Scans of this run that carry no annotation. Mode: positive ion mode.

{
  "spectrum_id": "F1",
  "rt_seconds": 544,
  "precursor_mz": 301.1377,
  "mz": [82.944,91.055,116.966,130.984,132.075,137.095,160.116,170.874,174.133,182.086,183.100,184.109,185.115,186.126,198.134,200.105,200.142,212.240,213.140,225.141,239.107,240.176,253.091,283.138,284.156,286.206,287.133,294.041],
  "rel": [15,18,14,15,15,16,13,21,15,13,14,32,36,13,18,15,14,100,15,14,14,34,16,18,15,13,13,14]
}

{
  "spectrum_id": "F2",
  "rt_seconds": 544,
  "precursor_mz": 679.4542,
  "mz": [123.940,129.986,158.047,308.099,324.871,340.363,374.293,381.121,383.141,397.258,400.123,416.239,430.103,438.773,439.195,440.203,468.386,495.270,496.260,550.331,551.326,552.327,607.393,608.394,663.453,677.422,677.484,679.459],
  "rel": [13,15,17,16,13,15,15,16,16,15,13,14,14,16,19,16,16,24,22,16,21,18,17,18,18,21,18,100]
}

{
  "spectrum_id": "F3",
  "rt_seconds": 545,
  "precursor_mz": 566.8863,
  "mz": [109.104,158.960,159.967,169.130,184.892,224.765,226.952,227.146,227.173,323.290,333.145,336.273,346.804,385.207,422.819,423.265,427.316,428.313,440.367,499.389,501.343,549.318,550.484,563.383,563.860,564.337,564.382,565.371],
  "rel": [15,28,12,12,11,10,100,12,14,11,10,10,12,11,11,13,11,10,11,12,16,11,11,24,16,11,20,15]
}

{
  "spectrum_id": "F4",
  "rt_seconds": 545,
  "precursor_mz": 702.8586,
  "mz": [100.014,130.987,133.081,136.046,137.090,158.962,167.055,184.887,214.256,223.034,226.950,231.156,291.884,294.925,298.866,319.024,347.185,367.131,369.373,371.096,411.221,416.974,482.280,503.315,670.980,700.431,700.526,700.842],
  "rel": [17,16,17,16,17,88,17,18,22,20,100,18,21,16,17,16,22,17,19,19,20,18,17,17,19,17,19,25]
}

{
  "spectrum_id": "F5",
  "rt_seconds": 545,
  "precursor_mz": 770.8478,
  "mz": [101.902,103.037,115.069,130.836,135.006,158.962,167.987,178.997,180.973,203.133,219.173,220.176,226.948,259.918,291.160,308.190,330.849,362.916,388.837,399.244,430.917,455.283,502.034,575.895,623.784,629.894,703.590,758.038],
  "rel": [30,31,32,34,42,100,32,30,35,31,77,32,68,30,34,31,31,41,30,38,47,30,31,33,37,36,31,46]
}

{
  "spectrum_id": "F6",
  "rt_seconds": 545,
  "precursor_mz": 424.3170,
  "mz": [101.896,109.100,119.085,154.989,162.086,162.117,165.116,169.016,185.124,201.151,224.139,230.114,232.126,240.136,253.138,255.124,256.134,259.222,280.171,312.184,313.207,324.203,349.154,355.212,368.252,369.250,408.246,422.328],
  "rel": [73,53,64,49,49,59,73,56,48,49,62,56,64,65,52,64,54,53,49,57,58,56,54,51,100,52,56,48]
}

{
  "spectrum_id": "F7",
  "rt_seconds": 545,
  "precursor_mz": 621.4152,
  "mz": [107.965,123.117,133.100,161.019,168.933,175.017,192.131,222.957,226.947,227.041,228.170,235.144,240.955,242.949,259.117,282.226,411.146,502.396,510.301,537.339,569.403,578.340,579.330,580.955,583.389,619.398,619.484,621.420],
  "rel": [17,18,18,17,16,15,15,20,21,18,15,27,32,29,16,15,22,16,16,16,15,20,21,20,17,38,15,100]
}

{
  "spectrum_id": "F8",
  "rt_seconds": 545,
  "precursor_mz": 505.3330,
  "mz": [86.968,124.120,142.066,184.889,186.876,189.152,200.894,232.105,248.203,249.254,265.785,303.754,313.175,313.284,343.158,420.212,421.224,427.349,448.229,448.418,465.332,466.298,467.322,467.331,502.422,503.322,503.417,505.330],
  "rel": [35,33,43,42,37,45,41,50,36,36,38,35,50,42,34,38,37,41,42,43,82,40,36,35,35,37,65,100]
}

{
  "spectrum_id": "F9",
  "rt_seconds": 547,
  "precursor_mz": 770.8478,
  "mz": [95.036,140.953,158.961,175.133,185.882,190.996,194.989,196.973,203.146,219.172,226.950,273.120,277.111,322.711,352.887,359.034,362.912,367.837,374.205,420.677,437.277,502.231,509.341,576.120,644.368,723.453,751.668,758.170],
  "rel": [26,22,23,25,23,34,21,25,36,73,100,25,24,28,26,26,26,22,22,21,22,21,26,23,29,24,21,21]
}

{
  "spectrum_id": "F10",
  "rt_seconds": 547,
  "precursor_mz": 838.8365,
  "mz": [114.017,158.961,173.155,184.887,186.126,210.783,218.922,226.951,230.102,292.916,313.933,320.854,343.266,362.914,363.919,409.953,467.284,525.830,531.179,566.899,569.855,643.933,663.495,745.508,796.057,836.528,836.599,837.200],
  "rel": [23,46,15,22,22,18,16,100,17,17,23,17,15,31,17,16,17,17,16,16,15,16,15,16,15,17,18,20]
}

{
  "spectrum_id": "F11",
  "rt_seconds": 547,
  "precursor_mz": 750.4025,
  "mz": [158.959,159.972,218.795,226.953,253.075,301.158,340.212,409.784,449.123,453.283,458.067,497.265,498.278,541.778,573.252,623.874,624.730,682.137,685.442,693.358,693.391,693.658,695.333,709.375,710.379,711.388,711.404,712.381],
  "rel": [23,28,22,30,20,21,22,21,46,25,20,24,22,25,21,20,27,22,20,27,20,21,21,100,77,34,57,21]
}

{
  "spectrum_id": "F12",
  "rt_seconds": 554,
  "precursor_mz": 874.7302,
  "mz": [158.962,164.117,246.073,286.931,297.145,365.120,382.237,427.745,430.904,469.740,481.394,481.870,532.644,537.109,537.387,538.409,539.383,540.410,544.701,551.354,563.705,569.741,581.493,611.631,650.750,660.796,702.124,807.516],
  "rel": [23,19,16,17,16,17,16,22,21,30,16,25,17,24,100,23,22,18,19,30,17,21,18,25,21,24,19,20]
}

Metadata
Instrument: maXis
Extract: methanol
Dose: 10 µM
Run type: standard
Study: NIH Pharmacologically Active Library
Accession: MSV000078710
